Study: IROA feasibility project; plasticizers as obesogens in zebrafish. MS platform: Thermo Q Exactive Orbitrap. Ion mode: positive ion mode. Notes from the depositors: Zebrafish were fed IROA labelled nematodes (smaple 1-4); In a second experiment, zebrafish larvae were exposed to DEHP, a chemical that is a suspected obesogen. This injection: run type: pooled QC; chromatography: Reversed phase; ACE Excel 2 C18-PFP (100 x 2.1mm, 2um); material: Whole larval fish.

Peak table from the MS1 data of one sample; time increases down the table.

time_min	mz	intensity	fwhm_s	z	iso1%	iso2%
7.86	437.236	3.1e5	2	1	19	-
7.86	183.063	2.8e5	2	1	7	-
7.86	415.252	2.5e5	2	1	22	-
7.86	240.054	2.3e5	2	1	12	-
7.86	141.546	2.0e5	2	-	-	-
7.86	150.049	2.0e5	1	-	-	-
7.86	120.531	1.8e5	2	-	-	-
7.86	180.054	1.8e5	1	2	21	-
7.86	267.120	2.8e5	2	1	15	-
7.87	114.073	1.8e5	42	-	-	-
7.87	130.159	8.1e5	3	1	9	-
7.88	169.086	3.7e5	3	1	10	-
7.88	204.122	2.5e5	2	1	10	-
7.88	185.128	1.5e5	2	-	-	-
7.88	209.078	4.8e5	2	1	9	8
7.88	244.154	3.2e5	2	1	14	-
7.89	155.106	2.6e5	2	-	-	-
7.89	100.029	1.8e5	46	-	-	-
7.89	173.117	4.0e5	2	1	11	-
7.89	89.507	2.1e5	14	-	-	-
7.89	218.175	1.5e5	2	-	-	-
7.89	168.562	7.1e5	2	2	14	-
7.89	180.070	6.9e5	2	2	20	-
7.89	159.557	1.6e5	2	2	14	-
7.90	140.068	1.4e6	6	1	5	-
7.90	108.536	1.5e5	3	-	-	-
7.91	176.065	1.7e5	2	2	20	-
7.91	231.122	1.3e6	2	1	13	-
7.91	155.551	9.3e5	2	2	13	-
7.91	248.148	6.7e5	2	1	13	-
7.91	177.091	4.5e5	2	1	13	-
7.91	158.047	3.3e5	2	2	13	-
7.91	164.557	3.1e5	2	2	11	-
7.91	276.180	4.2e5	2	1	12	-
7.91	111.541	2.1e5	4	-	-	-
7.91	174.055	1.5e5	2	1	10	-
7.93	159.541	5.8e5	2	2	16	-
7.93	118.065	1.9e5	2	1	12	-
7.93	202.047	9.3e5	2	1	9	-
7.93	196.039	7.4e5	2	1	5	-
